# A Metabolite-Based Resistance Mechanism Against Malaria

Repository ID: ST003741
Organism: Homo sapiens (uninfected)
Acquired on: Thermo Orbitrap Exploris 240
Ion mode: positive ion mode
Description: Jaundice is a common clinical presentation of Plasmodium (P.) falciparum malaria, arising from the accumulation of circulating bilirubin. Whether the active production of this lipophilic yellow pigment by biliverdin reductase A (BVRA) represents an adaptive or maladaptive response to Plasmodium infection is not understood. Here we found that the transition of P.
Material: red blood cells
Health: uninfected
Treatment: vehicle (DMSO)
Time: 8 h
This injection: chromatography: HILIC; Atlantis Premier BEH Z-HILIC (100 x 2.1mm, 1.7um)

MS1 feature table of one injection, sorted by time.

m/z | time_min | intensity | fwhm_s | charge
849.054 | 14.90 | 1.1e5 | 13 | -
794.894 | 14.92 | 1.8e5 | 12 | -
844.997 | 14.92 | 1.8e5 | 28 | -
795.314 | 14.92 | 1.6e5 | 14 | -
888.938 | 14.92 | 1.6e5 | 19 | -
844.162 | 14.92 | 1.5e5 | 10 | -
843.165 | 14.92 | 1.4e5 | 22 | -
892.528 | 14.92 | 1.4e5 | 28 | -
850.112 | 14.92 | 1.2e5 | 11 | -
885.406 | 14.92 | 1.1e5 | 6 | -
843.000 | 14.92 | 1.0e5 | 6 | -
888.705 | 14.92 | 9.8e4 | 5 | -
98.961 | 14.92 | 7.2e4 | 24 | -
194.117 | 14.93 | 2.5e5 | 81 | -
896.348 | 14.93 | 1.5e5 | 18 | -
795.578 | 14.93 | 1.4e5 | 8 | -
798.894 | 14.93 | 1.4e5 | 8 | -
758.349 | 14.93 | 1.4e5 | 7 | -
896.761 | 14.93 | 1.1e5 | 8 | -
796.630 | 14.93 | 1.0e5 | 8 | -
839.279 | 14.95 | 1.4e5 | 5 | -
895.583 | 14.95 | 9.4e4 | 7 | -
250.177 | 14.95 | 7.4e4 | 62 | -
796.474 | 14.96 | 2.2e5 | 10 | -
896.409 | 14.96 | 2.1e5 | 20 | -
721.526 | 14.96 | 1.4e5 | 12 | -
893.588 | 14.96 | 1.2e5 | 16 | -
885.521 | 14.96 | 1.2e5 | 18 | -
758.550 | 14.96 | 1.0e5 | 5 | -
93.501 | 14.96 | 9.8e4 | 29 | -
839.889 | 14.96 | 9.6e4 | 5 | -
886.705 | 14.96 | 9.2e4 | 12 | -
892.645 | 14.96 | 8.2e4 | 11 | -
893.116 | 14.98 | 2.8e5 | 19 | -
839.497 | 14.98 | 1.9e5 | 12 | 2
844.718 | 14.98 | 1.9e5 | 9 | -
896.821 | 14.98 | 1.7e5 | 11 | -
212.043 | 14.98 | 1.5e5 | 39 | -
723.431 | 14.98 | 1.5e5 | 12 | -
837.110 | 14.98 | 1.3e5 | 6 | -
